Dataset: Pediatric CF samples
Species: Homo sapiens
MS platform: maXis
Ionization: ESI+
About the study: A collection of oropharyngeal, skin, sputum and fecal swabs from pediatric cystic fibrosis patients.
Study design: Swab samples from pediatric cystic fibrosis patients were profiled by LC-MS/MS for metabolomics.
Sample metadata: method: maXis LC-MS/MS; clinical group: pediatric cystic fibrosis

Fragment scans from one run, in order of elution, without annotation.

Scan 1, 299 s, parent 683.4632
353.227 = 100; 354.227 = 17; 371.229 = 12; 369.193 = 11; 366.138 = 10; 367.141 = 10; 387.204 = 7; 365.136 = 7; 372.227 = 6; 465.179 = 5; 355.239 = 5; 231.104 = 4; 373.225 = 4; 447.174 = 4

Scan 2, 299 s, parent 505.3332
505.332 = 100; 267.156 = 37; 261.108 = 17; 268.159 = 5; 262.111 = 5; 215.023 = 5; 105.031 = 3; 207.142 = 3; 160.990 = 2; 344.087 = 2; 161.097 = 2; 265.166 = 2; 197.009 = 2; 259.094 = 2

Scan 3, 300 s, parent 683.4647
353.229 = 100; 366.136 = 35; 369.194 = 25; 354.231 = 24; 365.134 = 23; 367.137 = 12; 339.107 = 12; 338.099 = 10; 447.157 = 8; 335.208 = 8; 355.243 = 8; 384.174 = 7; 337.099 = 7; 371.222 = 7

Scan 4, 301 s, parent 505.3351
505.332 = 100; 267.155 = 51; 261.107 = 32; 262.107 = 10; 215.019 = 7; 265.141 = 7; 259.098 = 6; 149.056 = 5; 197.114 = 5; 223.074 = 5; 263.113 = 5; 182.086 = 4; 267.187 = 4; 264.121 = 4

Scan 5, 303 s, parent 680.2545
365.133 = 100; 337.101 = 32; 366.140 = 20; 338.111 = 7; 367.136 = 4; 353.228 = 2; 335.713 = 2; 363.172 = 2; 393.219 = 2; 233.075 = 2

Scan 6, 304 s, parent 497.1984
261.109 = 100; 259.093 = 20; 262.112 = 20; 437.175 = 14; 377.154 = 12; 497.206 = 11; 117.069 = 5; 257.109 = 5; 175.113 = 5; 260.093 = 4; 133.101 = 4; 197.094 = 4; 317.135 = 4; 342.928 = 4

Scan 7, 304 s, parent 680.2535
365.137 = 100; 337.102 = 57; 366.137 = 27; 338.107 = 19; 367.138 = 6; 261.110 = 5; 369.146 = 4; 165.094 = 3; 335.180 = 3; 157.100 = 3; 166.052 = 3; 156.090 = 3; 193.132 = 3; 496.010 = 2

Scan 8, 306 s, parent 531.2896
261.111 = 100; 293.164 = 27; 235.130 = 26; 259.090 = 20; 149.056 = 14; 341.091 = 12; 375.183 = 10; 175.990 = 10; 233.075 = 10; 221.031 = 9; 239.127 = 9; 322.040 = 8; 396.952 = 8; 529.351 = 8

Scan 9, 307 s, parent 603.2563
365.135 = 100; 261.106 = 33; 366.143 = 22; 259.093 = 12; 243.103 = 7; 337.105 = 6; 262.121 = 3; 331.107 = 3; 163.076 = 3; 465.022 = 3; 410.993 = 3; 215.022 = 2; 353.222 = 2; 388.890 = 2

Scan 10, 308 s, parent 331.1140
149.059 = 100; 105.033 = 87; 106.036 = 12; 331.111 = 9; 150.066 = 7; 93.071 = 6; 279.217 = 6; 226.061 = 6; 164.191 = 6; 311.216 = 6; 304.093 = 5; 211.075 = 5; 101.018 = 5; 158.965 = 4

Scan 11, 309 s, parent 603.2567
365.135 = 100; 259.092 = 19; 261.108 = 16; 366.140 = 16; 337.102 = 5; 367.148 = 3; 296.055 = 2; 260.096 = 2; 397.070 = 2

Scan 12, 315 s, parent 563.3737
563.374 = 100; 337.103 = 14; 561.336 = 6; 365.138 = 2; 181.094 = 2; 358.136 = 2; 325.201 = 2; 275.112 = 2; 351.176 = 2; 338.116 = 2; 239.067 = 2; 340.112 = 1; 534.324 = 1; 279.156 = 1

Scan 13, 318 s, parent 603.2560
365.134 = 100; 261.108 = 45; 337.102 = 28; 366.141 = 18; 332.111 = 10; 149.059 = 8; 123.085 = 6; 267.051 = 5; 233.074 = 5; 313.215 = 5; 240.151 = 5; 391.250 = 5; 107.051 = 4; 507.127 = 4

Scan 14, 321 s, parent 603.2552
365.135 = 100; 261.109 = 19; 366.138 = 19; 337.104 = 10; 367.112 = 9; 366.181 = 4; 409.151 = 4; 115.040 = 3; 262.114 = 3; 291.118 = 3; 197.130 = 3; 437.907 = 3; 368.119 = 3; 313.093 = 3

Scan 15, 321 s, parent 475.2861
475.284 = 100; 261.107 = 27; 429.281 = 24; 262.110 = 18; 430.286 = 18; 149.060 = 17; 215.017 = 15; 235.079 = 15; 263.165 = 11; 233.072 = 11; 229.130 = 10; 271.121 = 10; 273.073 = 9; 194.923 = 9

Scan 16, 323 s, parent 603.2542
365.135 = 100; 366.140 = 31; 261.109 = 25; 367.144 = 8; 337.100 = 7; 243.111 = 5; 367.113 = 5; 294.098 = 5; 365.223 = 4; 262.109 = 4; 365.191 = 4; 187.031 = 4; 293.141 = 4; 410.105 = 3

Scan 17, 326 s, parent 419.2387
419.241 = 100; 261.110 = 37; 149.060 = 17; 149.027 = 15; 145.023 = 15; 323.989 = 14; 339.217 = 13; 387.161 = 13; 153.000 = 10; 199.076 = 10; 149.131 = 9; 291.687 = 9; 163.076 = 9; 288.152 = 9

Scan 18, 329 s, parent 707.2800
365.132 = 100; 366.144 = 27; 261.108 = 15; 91.057 = 9; 82.041 = 9; 246.185 = 8; 361.222 = 8; 103.053 = 7; 205.135 = 7; 225.144 = 7; 299.169 = 7; 133.082 = 6; 185.071 = 6; 233.073 = 6

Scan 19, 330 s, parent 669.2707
353.098 = 100; 337.104 = 47; 354.102 = 20; 669.274 = 12; 338.105 = 11; 609.242 = 6; 549.227 = 4; 355.096 = 4; 365.134 = 2; 339.111 = 2

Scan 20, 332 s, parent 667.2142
353.099 = 100; 337.104 = 48; 354.102 = 20; 338.107 = 9; 609.251 = 8; 549.228 = 3; 489.212 = 3; 355.105 = 3; 227.143 = 2

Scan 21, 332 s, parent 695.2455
365.135 = 100; 353.098 = 86; 366.137 = 16; 354.105 = 9; 367.141 = 5; 365.182 = 4; 337.101 = 3

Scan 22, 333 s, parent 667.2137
353.097 = 100; 337.103 = 47; 354.103 = 22; 609.250 = 12; 338.106 = 7; 227.142 = 6; 549.226 = 5; 169.101 = 4; 355.102 = 3; 610.250 = 3; 287.160 = 2

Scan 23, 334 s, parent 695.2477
353.097 = 100; 365.135 = 84; 366.137 = 19; 354.101 = 17; 367.129 = 4; 351.170 = 4; 381.103 = 4; 337.101 = 4; 355.073 = 3; 365.994 = 3; 230.206 = 3; 561.080 = 3; 176.128 = 3; 79.056 = 3

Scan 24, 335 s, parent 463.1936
463.195 = 100; 233.075 = 33; 347.104 = 15; 461.311 = 11; 107.087 = 11; 251.102 = 10; 151.071 = 10; 109.025 = 10; 415.049 = 9; 263.108 = 8; 131.056 = 8; 267.053 = 8; 194.899 = 8; 448.778 = 8

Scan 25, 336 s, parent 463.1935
463.193 = 100; 347.112 = 26; 348.112 = 13; 233.083 = 10; 332.908 = 7; 105.035 = 6; 336.033 = 5; 227.022 = 5; 264.109 = 5; 461.300 = 5; 418.258 = 5; 150.059 = 5; 185.050 = 5; 234.081 = 5

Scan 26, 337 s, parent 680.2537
365.135 = 100; 337.105 = 48; 353.100 = 38; 366.137 = 14; 338.111 = 10; 354.099 = 5; 367.112 = 4; 335.217 = 3; 367.157 = 3; 363.219 = 3; 149.055 = 2; 365.185 = 2; 166.057 = 2

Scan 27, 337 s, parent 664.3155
353.099 = 100; 337.104 = 79; 335.215 = 12; 354.103 = 11; 227.140 = 9; 149.060 = 9; 338.106 = 7; 365.140 = 6; 228.149 = 5; 181.093 = 5; 321.204 = 5; 287.163 = 4; 169.104 = 4; 335.180 = 3

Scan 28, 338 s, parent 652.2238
337.104 = 100; 338.106 = 24; 321.205 = 13; 335.218 = 6; 353.097 = 4; 339.112 = 3; 365.136 = 2

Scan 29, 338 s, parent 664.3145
353.099 = 100; 337.104 = 72; 335.219 = 16; 354.103 = 9; 338.114 = 8; 227.141 = 8; 149.060 = 6; 321.203 = 4; 337.240 = 3; 407.207 = 3; 349.206 = 3; 287.162 = 3; 169.102 = 3; 337.178 = 3

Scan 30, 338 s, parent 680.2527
353.099 = 100; 365.136 = 69; 337.107 = 28; 366.135 = 13; 335.219 = 8; 354.103 = 8; 338.107 = 6; 165.059 = 3; 367.136 = 3; 149.060 = 3; 337.193 = 3
